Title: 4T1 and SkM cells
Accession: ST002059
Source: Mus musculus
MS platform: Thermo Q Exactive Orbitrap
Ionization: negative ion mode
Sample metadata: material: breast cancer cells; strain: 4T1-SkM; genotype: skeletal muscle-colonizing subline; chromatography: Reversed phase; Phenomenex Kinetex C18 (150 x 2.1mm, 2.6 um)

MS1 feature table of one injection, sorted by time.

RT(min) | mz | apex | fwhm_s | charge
0.07 | 184.076 | 2.9e3 | 3 | -
0.08 | 183.077 | 3.1e3 | 5 | -
0.09 | 145.922 | 2.8e3 | 6 | -
0.09 | 102.026 | 2.8e3 | 4 | -
0.10 | 91.029 | 7.8e4 | 4 | -
0.10 | 166.983 | 2.7e3 | 3 | -
0.10 | 96.055 | 2.3e3 | 4 | -
0.10 | 104.010 | 2.3e3 | 7 | -
0.11 | 96.976 | 1.6e4 | 3 | -
0.11 | 98.972 | 3.7e3 | 7 | -
0.11 | 198.931 | 2.9e3 | 6 | -
0.11 | 183.933 | 2.6e3 | 6 | -
0.12 | 131.035 | 4.3e3 | 22 | -
0.12 | 160.060 | 3.7e3 | 4 | -
0.13 | 200.944 | 3.5e3 | 5 | -
0.13 | 86.006 | 3.4e3 | 11 | -
0.13 | 91.029 | 7.0e4 | 3 | -
0.13 | 150.066 | 1.7e4 | 13 | -
0.13 | 173.046 | 3.8e3 | 9 | -
0.13 | 129.066 | 2.4e3 | 4 | -
0.13 | 241.181 | 2.3e3 | 4 | -
0.14 | 160.035 | 3.8e3 | 16 | -
0.14 | 125.054 | 3.7e3 | 14 | -
0.14 | 89.013 | 2.6e3 | 3 | -
0.14 | 141.988 | 2.5e3 | 5 | -
0.15 | 75.027 | 3.6e3 | 29 | -
0.15 | 98.954 | 3.5e3 | 14 | -
0.15 | 197.067 | 3.0e3 | 11 | -
0.16 | 155.082 | 3.3e3 | 12 | -
0.16 | 233.046 | 3.1e3 | 6 | -
0.16 | 244.875 | 3.1e3 | 11 | -
0.16 | 100.924 | 3.0e3 | 3 | -
0.16 | 130.013 | 2.3e3 | 3 | -
0.16 | 200.858 | 2.2e3 | 4 | -
0.16 | 183.051 | 2.0e3 | 3 | -
0.17 | 172.027 | 3.5e3 | 29 | -
0.17 | 128.053 | 2.6e3 | 3 | -
0.17 | 219.030 | 2.4e3 | 4 | -
0.18 | 138.055 | 4.6e3 | 21 | -
0.18 | 149.054 | 4.0e3 | 27 | -
0.18 | 171.047 | 3.0e3 | 15 | -
0.18 | 238.912 | 2.5e3 | 3 | -
0.19 | 154.927 | 4.8e3 | 16 | -
0.19 | 185.092 | 4.0e3 | 6 | -
0.19 | 76.957 | 3.2e3 | 7 | -
0.19 | 203.057 | 2.9e3 | 5 | -
0.19 | 109.028 | 2.4e3 | 5 | -
0.20 | 216.013 | 3.1e3 | 3 | -
0.20 | 343.140 | 3.0e3 | 2 | -
0.20 | 180.033 | 2.8e3 | 3 | -
0.20 | 136.990 | 2.7e3 | 3 | -
0.21 | 98.971 | 3.0e3 | 6 | -
0.22 | 116.979 | 3.0e3 | 4 | -
0.22 | 269.982 | 2.6e3 | 5 | -
0.22 | 83.012 | 2.0e3 | 5 | -
0.23 | 83.032 | 4.3e3 | 7 | -
0.23 | 92.973 | 3.5e3 | 11 | -
0.23 | 162.030 | 2.9e3 | 5 | -
0.23 | 221.085 | 2.9e3 | 6 | -
0.23 | 157.005 | 2.5e3 | 4 | -
0.24 | 129.018 | 4.3e3 | 19 | -
0.24 | 145.922 | 3.1e3 | 4 | -
0.24 | 153.041 | 2.9e3 | 6 | -
0.24 | 134.024 | 2.8e3 | 14 | -
0.24 | 163.024 | 2.4e3 | 3 | -
0.25 | 91.029 | 7.8e4 | 12 | -
0.25 | 183.933 | 2.8e3 | 6 | -
0.25 | 190.072 | 2.7e3 | 5 | -
0.25 | 186.938 | 2.7e3 | 7 | -
0.25 | 139.075 | 2.6e3 | 8 | -
0.25 | 198.931 | 2.5e3 | 3 | -
0.25 | 145.051 | 7.2e3 | 9 | -
0.25 | 96.055 | 3.4e3 | 8 | -
0.25 | 233.154 | 2.9e3 | 5 | -
0.25 | 68.994 | 2.3e3 | 5 | -
0.26 | 150.961 | 3.4e3 | 7 | -
0.26 | 199.047 | 3.3e3 | 13 | -
0.26 | 155.056 | 3.0e3 | 6 | -
0.27 | 127.995 | 3.1e3 | 16 | -
0.28 | 130.013 | 3.9e3 | 7 | -
0.28 | 214.083 | 3.1e3 | 6 | -
0.29 | 83.049 | 2.4e3 | 5 | -
0.30 | 160.917 | 2.4e3 | 6 | -
0.31 | 72.992 | 3.9e4 | 11 | -
0.31 | 120.037 | 3.8e3 | 19 | -
0.31 | 157.005 | 2.8e3 | 3 | -
0.31 | 104.010 | 2.4e3 | 7 | -
0.31 | 96.976 | 1.6e4 | 3 | -
0.31 | 377.005 | 3.5e3 | 19 | -
0.31 | 142.086 | 3.0e3 | 4 | -
0.31 | 196.928 | 2.7e3 | 11 | -
0.31 | 123.030 | 2.6e3 | 16 | -
0.31 | 129.066 | 2.2e3 | 3 | -
0.32 | 233.046 | 3.1e3 | 9 | -
0.32 | 346.056 | 2.2e3 | 4 | -
0.33 | 130.013 | 4.0e3 | 4 | -
0.33 | 167.070 | 3.7e3 | 20 | -
0.33 | 164.963 | 3.2e3 | 4 | -
0.33 | 109.022 | 2.7e3 | 4 | -
0.33 | 201.112 | 2.6e3 | 16 | -
0.34 | 208.104 | 2.4e3 | 5 | -
0.35 | 343.140 | 2.9e3 | 5 | -
0.36 | 145.050 | 5.1e3 | 7 | -
0.36 | 153.091 | 2.7e3 | 6 | -
0.37 | 83.032 | 4.0e3 | 7 | -
0.37 | 76.957 | 2.6e3 | 10 | -
0.38 | 96.976 | 1.7e4 | 5 | -
0.38 | 129.016 | 3.4e3 | 20 | -
0.38 | 162.030 | 2.9e3 | 9 | -
0.38 | 110.974 | 2.9e3 | 7 | -
0.38 | 183.933 | 2.8e3 | 4 | -
0.38 | 102.026 | 2.7e3 | 12 | -
0.38 | 155.082 | 2.4e3 | 9 | -
0.38 | 150.066 | 1.3e4 | 11 | -
0.38 | 143.914 | 3.6e3 | 10 | -
0.38 | 83.012 | 2.9e3 | 8 | -
0.38 | 157.068 | 2.8e3 | 6 | -
0.38 | 157.024 | 2.6e3 | 12 | -
0.39 | 110.969 | 3.4e3 | 28 | -
0.39 | 96.055 | 2.7e3 | 8 | -
0.39 | 179.071 | 2.1e3 | 4 | -
0.39 | 219.030 | 1.9e3 | 3 | -
0.40 | 145.051 | 6.3e3 | 4 | -
0.40 | 154.086 | 3.8e3 | 17 | -
0.40 | 197.067 | 3.4e3 | 12 | -
0.40 | 172.141 | 3.4e3 | 14 | -
0.40 | 113.925 | 2.7e3 | 5 | -
0.40 | 209.004 | 2.7e3 | 4 | -
0.41 | 221.958 | 3.3e3 | 10 | -
0.41 | 160.035 | 3.3e3 | 6 | -
0.41 | 96.044 | 3.2e3 | 15 | -
0.41 | 233.154 | 3.0e3 | 8 | -
0.41 | 206.949 | 2.5e3 | 4 | -
0.41 | 107.037 | 2.5e3 | 5 | -
0.42 | 72.992 | 3.6e4 | 2 | -
0.42 | 196.909 | 3.5e3 | 10 | -
0.42 | 136.898 | 2.8e3 | 9 | -
0.42 | 145.922 | 2.6e3 | 4 | -
0.42 | 150.961 | 2.2e3 | 6 | -
0.43 | 91.029 | 6.7e4 | 15 | -
0.43 | 167.070 | 4.0e3 | 8 | -
0.43 | 158.045 | 4.0e3 | 22 | -
0.43 | 114.989 | 3.7e3 | 7 | -
0.43 | 161.011 | 3.0e3 | 11 | -
0.43 | 153.041 | 2.3e3 | 5 | -
0.43 | 114.006 | 2.3e3 | 2 | -
0.44 | 98.972 | 3.6e3 | 2 | -
0.44 | 163.024 | 2.8e3 | 3 | -
0.44 | 92.973 | 3.6e3 | 13 | -
0.45 | 116.042 | 4.3e3 | 30 | -
0.45 | 139.075 | 3.1e3 | 12 | -
0.46 | 96.976 | 1.6e4 | 6 | -
0.46 | 116.979 | 3.3e3 | 8 | -
0.46 | 86.006 | 3.1e3 | 6 | -
0.46 | 114.935 | 2.0e3 | 3 | -
0.46 | 184.076 | 1.9e3 | 4 | -
0.47 | 145.051 | 5.3e3 | 5 | -
0.47 | 130.013 | 3.0e3 | 5 | -
0.47 | 124.000 | 2.9e3 | 19 | -
0.47 | 112.022 | 2.4e3 | 3 | -
0.49 | 183.077 | 3.3e3 | 7 | -
0.49 | 241.181 | 2.4e3 | 4 | -
0.49 | 155.065 | 1.7e3 | 4 | -
0.50 | 96.959 | 4.5e4 | 12 | -
0.50 | 234.975 | 4.1e3 | 21 | -
0.50 | 118.941 | 3.4e3 | 13 | -
0.50 | 104.952 | 2.9e3 | 10 | -
0.51 | 254.961 | 4.3e3 | 4 | -
0.51 | 235.100 | 3.0e3 | 11 | -
0.52 | 185.056 | 3.7e3 | 4 | -
0.52 | 168.102 | 3.7e3 | 15 | -
0.52 | 220.960 | 3.6e3 | 12 | -
0.52 | 142.086 | 3.3e3 | 8 | -
0.53 | 216.853 | 7.4e4 | 2 | -
0.53 | 217.853 | 1.5e4 | 2 | -
0.53 | 275.088 | 6.5e3 | 2 | -
0.54 | 178.972 | 7.0e4 | 2 | -
0.54 | 136.961 | 4.6e4 | 2 | -
0.54 | 214.939 | 2.9e4 | 1 | -
0.54 | 118.950 | 2.5e4 | 2 | -
0.54 | 236.887 | 1.7e4 | 1 | -
0.54 | 196.928 | 1.4e4 | 1 | -
0.54 | 274.872 | 1.3e4 | 3 | -
0.54 | 180.951 | 1.3e4 | 1 | -
0.54 | 186.938 | 1.1e4 | 3 | -
0.54 | 328.937 | 7.7e3 | 2 | -
0.54 | 261.073 | 6.3e3 | 3 | -
0.54 | 134.024 | 3.6e3 | 5 | -
0.55 | 316.854 | 1.6e4 | 2 | -
0.55 | 142.974 | 8.8e4 | 2 | -
0.55 | 383.281 | 7.2e3 | 2 | -
0.56 | 197.807 | 7.1e4 | 2 | -
0.56 | 276.884 | 8.2e3 | 2 | -
0.56 | 170.901 | 1.9e4 | 2 | -
0.56 | 230.991 | 1.1e4 | 2 | -
0.57 | 98.965 | 8.3e4 | 3 | -
0.57 | 306.076 | 3.1e4 | 1 | -
0.57 | 274.887 | 2.8e4 | 2 | -
0.57 | 115.002 | 2.0e4 | 1 | -
0.57 | 153.867 | 1.8e4 | 3 | -
0.58 | 70.945 | 5.8e4 | 2 | -
0.58 | 260.026 | 5.1e4 | 2 | -
0.58 | 140.975 | 4.7e4 | 2 | -
0.58 | 138.889 | 4.0e4 | 5 | -
0.58 | 195.975 | 3.7e4 | 1 | -
0.58 | 87.971 | 3.2e4 | 2 | -
0.58 | 275.017 | 2.7e4 | 2 | -
0.58 | 79.964 | 1.4e4 | 3 | -
0.58 | 322.044 | 4.6e4 | 4 | -
0.58 | 105.018 | 4.3e4 | 4 | -
0.58 | 102.054 | 2.4e4 | 2 | -
0.58 | 149.011 | 2.2e4 | 2 | -
0.58 | 257.007 | 1.9e4 | 2 | -
0.59 | 194.900 | 7.7e4 | 6 | -
0.59 | 294.872 | 3.9e4 | 5 | -
0.59 | 387.010 | 3.8e4 | 4 | -
0.59 | 282.962 | 2.9e4 | 3 | -
0.59 | 178.883 | 2.8e4 | 5 | -
0.59 | 284.942 | 2.7e4 | 3 | -
0.59 | 139.013 | 1.6e4 | 3 | -
0.59 | 122.035 | 7.9e4 | 3 | -
0.59 | 289.033 | 7.2e4 | 5 | -
0.59 | 198.892 | 6.2e4 | 5 | -
0.59 | 414.846 | 4.0e4 | 3 | -
0.59 | 97.047 | 3.3e4 | 4 | -
0.59 | 172.027 | 3.2e4 | 3 | -
0.59 | 175.946 | 1.9e4 | 3 | -
0.59 | 90.991 | 1.8e4 | 2 | -
0.60 | 610.800 | 8.6e4 | 3 | -
0.60 | 266.968 | 7.2e4 | 4 | -
0.60 | 588.858 | 5.2e4 | 3 | -
0.60 | 391.905 | 4.6e4 | 3 | -
0.60 | 96.889 | 3.9e4 | 3 | -
0.60 | 827.866 | 2.6e4 | 2 | -
0.60 | 118.898 | 6.4e4 | 5 | -
0.60 | 212.889 | 2.5e4 | 4 | -
0.60 | 358.003 | 2.3e4 | 3 | -
0.61 | 804.790 | 9.2e4 | 3 | -
0.61 | 742.333 | 6.6e4 | 2 | -
0.61 | 79.965 | 4.3e4 | 2 | -
0.61 | 398.026 | 4.2e4 | 4 | -
0.61 | 156.990 | 4.1e4 | 4 | -
0.61 | 364.944 | 3.5e4 | 3 | -
0.61 | 889.298 | 3.4e4 | 2 | -
0.61 | 496.863 | 3.4e4 | 2 | -
0.61 | 181.985 | 3.4e4 | 3 | -
0.61 | 432.856 | 3.1e4 | 2 | -
0.61 | 552.953 | 2.8e4 | 4 | -
0.61 | 120.895 | 2.8e4 | 4 | -
0.61 | 118.013 | 2.7e4 | 4 | -
0.61 | 258.038 | 2.1e4 | 3 | -
0.61 | 80.962 | 8.0e4 | 2 | -
0.61 | 334.879 | 7.9e4 | 4 | -
0.61 | 242.079 | 7.5e4 | 3 | -
0.61 | 840.309 | 6.2e4 | 2 | -
0.61 | 522.942 | 4.8e4 | 3 | -
0.61 | 180.899 | 4.0e4 | 4 | -
0.61 | 112.003 | 3.8e4 | 2 | -
0.61 | 686.835 | 3.4e4 | 2 | -
0.61 | 537.744 | 2.9e4 | 3 | -
0.61 | 338.989 | 2.9e4 | 4 | -
0.61 | 115.014 | 2.6e4 | 3 | -
0.61 | 211.000 | 2.6e4 | 3 | -
0.61 | 231.016 | 2.0e4 | 4 | -
0.62 | 371.015 | 7.5e4 | 3 | -
0.62 | 428.856 | 6.0e4 | 3 | -
0.62 | 230.007 | 5.0e4 | 4 | -
0.62 | 526.833 | 4.1e4 | 3 | -
0.62 | 398.886 | 3.9e4 | 3 | -
0.62 | 241.012 | 3.9e4 | 4 | -
0.62 | 867.897 | 3.7e4 | 3 | -
0.62 | 512.863 | 3.6e4 | 4 | -
0.62 | 236.902 | 3.0e4 | 4 | -
0.62 | 420.022 | 2.6e4 | 4 | -
0.62 | 468.992 | 2.3e4 | 3 | -
0.63 | 232.902 | 5.1e4 | 6 | -
0.63 | 99.924 | 4.7e4 | 4 | -
0.63 | 197.980 | 3.0e4 | 4 | -
0.63 | 193.035 | 2.3e4 | 2 | -
0.65 | 131.001 | 8.2e4 | 2 | -
0.65 | 148.943 | 6.2e4 | 2 | -
0.66 | 284.916 | 6.7e4 | 2 | -
0.66 | 186.956 | 8.7e4 | 1 | -
0.66 | 392.909 | 7.9e4 | 1 | -
0.66 | 312.864 | 7.7e4 | 3 | -
0.66 | 562.801 | 6.7e4 | 1 | -
0.67 | 628.796 | 8.7e4 | 1 | -
0.67 | 572.827 | 8.5e4 | 1 | -
0.67 | 640.816 | 8.1e4 | 1 | -
0.67 | 304.903 | 6.7e4 | 2 | -
0.67 | 227.077 | 6.6e4 | 2 | -
0.67 | 516.847 | 6.3e4 | 1 | -
0.67 | 460.896 | 6.1e4 | 1 | -
0.67 | 118.050 | 6.0e4 | 2 | -
0.67 | 380.853 | 5.3e4 | 1 | -
0.67 | 528.884 | 5.0e4 | 1 | -
0.67 | 448.840 | 4.7e4 | 1 | -
0.67 | 516.826 | 4.4e4 | 2 | -
0.67 | 694.787 | 4.3e4 | 1 | -
0.67 | 416.953 | 4.1e4 | 2 | -
0.67 | 186.038 | 3.6e4 | 1 | -
0.67 | 450.836 | 3.4e4 | 1 | -
0.68 | 718.831 | 8.8e4 | 2 | -
0.68 | 638.825 | 8.6e4 | 1 | -
0.68 | 302.101 | 8.5e4 | 2 | -
0.68 | 584.854 | 8.4e4 | 2 | -
0.68 | 704.816 | 6.7e4 | 1 | -
0.68 | 652.842 | 6.5e4 | 1 | -
0.68 | 404.917 | 6.3e4 | 4 | -
0.68 | 472.921 | 6.2e4 | 2 | -
0.68 | 404.935 | 5.7e4 | 3 | -
0.68 | 107.014 | 4.9e4 | 3 | -
0.68 | 786.819 | 4.6e4 | 2 | -
0.68 | 99.005 | 4.3e4 | 5 | -
0.68 | 584.816 | 4.2e4 | 1 | -
0.68 | 720.828 | 3.9e4 | 2 | -
0.68 | 706.813 | 3.7e4 | 2 | -
0.68 | 484.941 | 3.6e4 | 2 | -
0.68 | 129.029 | 3.3e4 | 2 | -
0.68 | 732.846 | 3.3e4 | 1 | -
0.68 | 260.976 | 2.8e4 | 3 | -
0.68 | 472.884 | 6.1e4 | 5 | -
0.68 | 220.965 | 5.8e4 | 5 | -
0.68 | 548.858 | 4.4e4 | 5 | -
0.68 | 540.910 | 4.3e4 | 3 | -
0.68 | 198.049 | 3.4e4 | 2 | -
0.68 | 742.791 | 2.8e4 | 2 | -
0.68 | 558.888 | 2.5e4 | 4 | -
0.69 | 648.853 | 6.9e4 | 5 | -
0.69 | 356.940 | 5.2e4 | 4 | -
0.69 | 540.871 | 5.2e4 | 5 | -
0.69 | 154.061 | 4.5e4 | 5 | -
0.69 | 552.928 | 4.2e4 | 3 | -
0.69 | 620.916 | 3.8e4 | 2 | -
0.69 | 730.857 | 3.8e4 | 2 | -
0.69 | 653.865 | 3.7e4 | 3 | -
0.70 | 674.889 | 6.7e4 | 3 | -
0.70 | 742.876 | 6.3e4 | 3 | -
0.70 | 694.864 | 5.2e4 | 3 | 1
0.70 | 706.888 | 5.2e4 | 3 | -
0.70 | 82.953 | 5.0e4 | 3 | -
0.70 | 608.899 | 3.9e4 | 2 | -
0.70 | 687.856 | 3.7e4 | 1 | -
0.70 | 698.848 | 3.5e4 | 2 | -
0.70 | 721.850 | 3.4e4 | 2 | -
0.70 | 676.887 | 3.0e4 | 3 | -
0.70 | 688.903 | 3.0e4 | 2 | -
0.70 | 796.848 | 7.1e4 | 4 | -
0.70 | 733.874 | 6.1e4 | 2 | -
0.70 | 665.887 | 5.6e4 | 2 | -
0.70 | 472.904 | 4.8e4 | 5 | -
0.70 | 631.893 | 4.6e4 | 2 | -
0.70 | 722.855 | 4.0e4 | 3 | -
0.70 | 740.882 | 3.8e4 | 2 | -
0.70 | 809.845 | 3.8e4 | 2 | -
0.70 | 440.998 | 3.6e4 | 3 | -
0.70 | 511.885 | 3.4e4 | 4 | -
0.70 | 116.070 | 2.8e4 | 1 | -
0.70 | 708.877 | 2.5e4 | 2 | -
0.71 | 692.872 | 7.0e4 | 3 | -
0.71 | 658.880 | 6.7e4 | 2 | -
0.71 | 766.920 | 6.6e4 | 2 | -
0.71 | 508.985 | 6.5e4 | 2 | -
0.71 | 801.861 | 6.3e4 | 2 | -
0.71 | 782.831 | 5.9e4 | 4 | -
0.71 | 178.957 | 5.9e4 | 4 | -
0.71 | 576.973 | 5.7e4 | 2 | -
0.71 | 767.868 | 5.1e4 | 3 | -
0.71 | 834.907 | 5.0e4 | 2 | -
0.71 | 864.833 | 5.0e4 | 4 | -
0.71 | 684.834 | 4.9e4 | 4 | -
0.71 | 328.948 | 4.8e4 | 3 | -
0.71 | 260.961 | 4.7e4 | 4 | -
0.71 | 626.876 | 4.3e4 | 4 | -
0.71 | 223.020 | 4.0e4 | 3 | -
0.71 | 835.854 | 3.8e4 | 2 | -
0.71 | 762.850 | 3.8e4 | 4 | -
0.71 | 525.901 | 3.8e4 | 4 | -
0.71 | 624.885 | 3.8e4 | 3 | -
0.71 | 794.854 | 3.8e4 | 2 | -
0.71 | 820.809 | 3.7e4 | 4 | -
0.71 | 578.931 | 3.7e4 | 2 | -
0.71 | 808.868 | 3.7e4 | 2 | -
0.71 | 774.873 | 3.1e4 | 2 | -
0.71 | 714.905 | 3.0e4 | 2 | -
0.71 | 490.900 | 2.8e4 | 3 | -
0.71 | 370.956 | 2.6e4 | 3 | -
0.71 | 843.841 | 2.5e4 | 2 | -
0.71 | 166.061 | 2.2e4 | 6 | -
0.71 | 645.870 | 1.9e4 | 2 | -
0.72 | 772.883 | 9.0e4 | 2 | -
0.72 | 113.980 | 8.3e4 | 6 | -
0.72 | 360.953 | 7.4e4 | 3 | -
0.72 | 765.875 | 6.8e4 | 2 | -
0.72 | 677.909 | 6.5e4 | 2 | -
0.72 | 643.915 | 6.1e4 | 2 | -
0.72 | 746.876 | 5.3e4 | 2 | -
0.72 | 644.960 | 5.1e4 | 2 | -
0.72 | 586.882 | 4.7e4 | 3 | -
0.72 | 170.990 | 4.6e4 | 5 | -
